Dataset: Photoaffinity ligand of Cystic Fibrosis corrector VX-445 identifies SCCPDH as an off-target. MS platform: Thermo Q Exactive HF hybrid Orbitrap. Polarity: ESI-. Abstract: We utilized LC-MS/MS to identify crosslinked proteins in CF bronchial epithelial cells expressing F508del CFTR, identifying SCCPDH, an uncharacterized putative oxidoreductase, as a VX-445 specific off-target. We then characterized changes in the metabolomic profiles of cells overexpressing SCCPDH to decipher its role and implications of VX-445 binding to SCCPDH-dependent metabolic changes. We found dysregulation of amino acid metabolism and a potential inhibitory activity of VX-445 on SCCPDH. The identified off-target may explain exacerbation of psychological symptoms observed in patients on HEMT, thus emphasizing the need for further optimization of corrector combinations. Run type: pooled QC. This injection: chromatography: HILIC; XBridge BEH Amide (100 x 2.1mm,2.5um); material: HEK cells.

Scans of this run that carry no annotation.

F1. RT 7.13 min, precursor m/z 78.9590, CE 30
78.9591:1000;62.9641:8.

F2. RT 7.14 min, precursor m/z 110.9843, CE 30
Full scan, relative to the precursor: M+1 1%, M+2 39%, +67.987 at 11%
78.9590:1000.

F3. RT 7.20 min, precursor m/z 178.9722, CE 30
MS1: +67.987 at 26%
176.8819:57;120.9445:51;110.9844:1000;92.9957:109;81.0649:48;78.9590:966.

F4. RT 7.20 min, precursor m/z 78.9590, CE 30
78.9589:1000;62.9640:8.

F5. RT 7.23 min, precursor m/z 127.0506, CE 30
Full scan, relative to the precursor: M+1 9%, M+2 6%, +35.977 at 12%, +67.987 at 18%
127.0507:1000;74.0247:227;62.0146:185.

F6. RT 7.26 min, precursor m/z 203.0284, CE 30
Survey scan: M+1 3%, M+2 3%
182.9873:67;118.0499:141;116.9952:44;75.0054:64;61.9882:1000.

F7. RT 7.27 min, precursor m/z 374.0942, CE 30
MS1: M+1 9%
291.6039:56;232.7228:57;218.6051:62;197.9983:57;182.8370:52;69.6013:54;63.4922:49;61.9881:1000.

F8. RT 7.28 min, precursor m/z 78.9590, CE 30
79.0302:9;78.9591:1000.

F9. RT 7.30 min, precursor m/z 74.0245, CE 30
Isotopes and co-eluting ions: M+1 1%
74.0246:1000;73.0344:10.

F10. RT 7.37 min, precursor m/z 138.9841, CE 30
89.0024:634;78.9600:744;75.0053:1000.

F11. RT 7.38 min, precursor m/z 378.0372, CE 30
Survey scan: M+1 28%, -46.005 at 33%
286.0260:1000;259.0784:355;158.0307:263;114.8769:200;65.0005:191.

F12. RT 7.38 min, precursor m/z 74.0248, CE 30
74.0248:1000.

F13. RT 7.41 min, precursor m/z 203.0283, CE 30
201.1042:43;182.9879:151;182.2023:44;173.0925:294;161.8250:45;161.8089:43;154.9918:57;141.1022:64;139.0007:197;129.1028:80;118.9943:52;118.0501:189;116.9954:85;95.0115:112;75.0052:395;70.9940:71;61.9882:1000.

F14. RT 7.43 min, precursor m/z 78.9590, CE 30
78.9590:1000;61.9660:8.

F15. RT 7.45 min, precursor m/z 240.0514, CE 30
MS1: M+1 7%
128.0345:161;110.0239:1000.

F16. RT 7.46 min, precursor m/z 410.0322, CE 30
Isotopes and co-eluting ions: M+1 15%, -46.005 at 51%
364.0252:1000;346.0144:955;260.0164:538;198.8988:562;194.0443:365;166.0484:499.

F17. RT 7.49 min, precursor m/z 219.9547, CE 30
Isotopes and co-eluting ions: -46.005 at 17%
191.9598:578;167.4012:104;147.9695:420;129.9591:1000;85.5036:96;63.3622:98;61.1326:94.

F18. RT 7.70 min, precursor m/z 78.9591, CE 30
78.9589:1000;60.7034:16.

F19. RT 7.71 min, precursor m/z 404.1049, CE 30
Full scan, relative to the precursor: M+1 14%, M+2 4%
393.0857:52;235.5782:55;212.0976:67;192.5722:44;108.6855:53;93.6983:46;81.6680:44;73.7719:47;68.8355:43;61.9882:1000.

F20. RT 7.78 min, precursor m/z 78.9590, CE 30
78.9591:1000;60.0402:13.

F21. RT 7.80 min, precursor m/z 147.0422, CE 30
129.0383:481;103.0593:1000;102.0558:327.

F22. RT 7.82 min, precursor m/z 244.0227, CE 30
181.9437:1000;158.7960:896;156.3315:870;117.2230:878;103.7420:786;79.8728:938;57.4737:787;53.1436:814;51.9793:749.

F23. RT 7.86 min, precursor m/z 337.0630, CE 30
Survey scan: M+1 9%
337.0585:130;319.0418:41;168.0278:49;146.0452:1000;128.0345:222;102.0560:161.

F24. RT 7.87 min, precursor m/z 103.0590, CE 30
103.0594:316;92.7147:157;78.2785:151;74.0251:1000;72.0092:348;62.5057:168.

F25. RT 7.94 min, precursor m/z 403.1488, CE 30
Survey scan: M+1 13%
213.9759:50;146.0450:1000;128.0350:216;102.0557:177.

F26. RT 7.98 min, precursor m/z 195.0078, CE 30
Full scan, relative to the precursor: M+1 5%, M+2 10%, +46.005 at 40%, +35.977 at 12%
195.0072:73;131.0455:90;130.9915:131;88.0403:1000.

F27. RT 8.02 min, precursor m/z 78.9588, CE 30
78.9592:1000;64.0064:20.

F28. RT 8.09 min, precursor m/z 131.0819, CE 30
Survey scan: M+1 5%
131.0813:1000;85.0823:194;74.6022:211.

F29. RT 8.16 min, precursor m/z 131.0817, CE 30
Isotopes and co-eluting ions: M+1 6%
131.0817:1000;123.7516:354;91.3585:309;65.7698:317;63.8575:342;62.8993:280;62.0956:328;56.8865:296;52.7821:285.

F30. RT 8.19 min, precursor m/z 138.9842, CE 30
110.0183:424;98.9507:544;94.9949:1000;50.9057:432.

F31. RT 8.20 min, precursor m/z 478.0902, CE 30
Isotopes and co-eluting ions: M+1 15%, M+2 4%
306.0765:1000;288.0667:57;272.0893:188;254.0785:127;210.0884:71;179.0458:75;171.0064:61;160.0068:113;143.0455:323;128.0347:160;78.9593:56;74.0249:67.

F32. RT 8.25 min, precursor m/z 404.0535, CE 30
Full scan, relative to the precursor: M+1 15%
231.7464:809;221.3553:856;211.1176:906;153.1494:815;137.6317:860;101.8136:956;99.5831:1000;76.6822:823;52.8237:672.

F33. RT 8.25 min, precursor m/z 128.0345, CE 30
128.0347:1000;101.1031:109;94.3170:101;89.2860:125;76.5828:102;57.4308:109;55.3500:103.

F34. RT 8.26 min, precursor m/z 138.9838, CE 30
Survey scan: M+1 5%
127.0982:263;125.0421:261;96.5823:312;94.9950:1000.

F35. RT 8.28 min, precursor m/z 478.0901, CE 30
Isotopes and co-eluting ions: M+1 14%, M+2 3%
306.0768:1000;288.0661:73;272.0888:167;254.0783:85;210.0878:71;179.0454:81;171.0056:57;160.0068:81;143.0452:329;128.0346:166;78.9589:55;74.0245:64.

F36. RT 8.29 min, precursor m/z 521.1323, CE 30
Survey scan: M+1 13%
451.1382:254;306.0772:1000;303.3566:328;210.1234:549;210.1041:276;188.0709:247;179.0468:233;128.0354:339.

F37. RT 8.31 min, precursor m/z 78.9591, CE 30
78.9590:1000.

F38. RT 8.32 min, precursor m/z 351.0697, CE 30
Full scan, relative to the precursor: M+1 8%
331.2773:1000;303.3653:875;303.3332:840;153.0104:747.

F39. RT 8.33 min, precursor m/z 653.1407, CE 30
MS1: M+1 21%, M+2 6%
346.0557:1000;306.0768:119;134.0467:41;96.9695:145;78.9590:468.

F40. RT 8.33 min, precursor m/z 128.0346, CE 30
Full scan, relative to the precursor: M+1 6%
128.0342:1000;122.3275:80;75.3129:72;64.5498:87;51.0278:78.
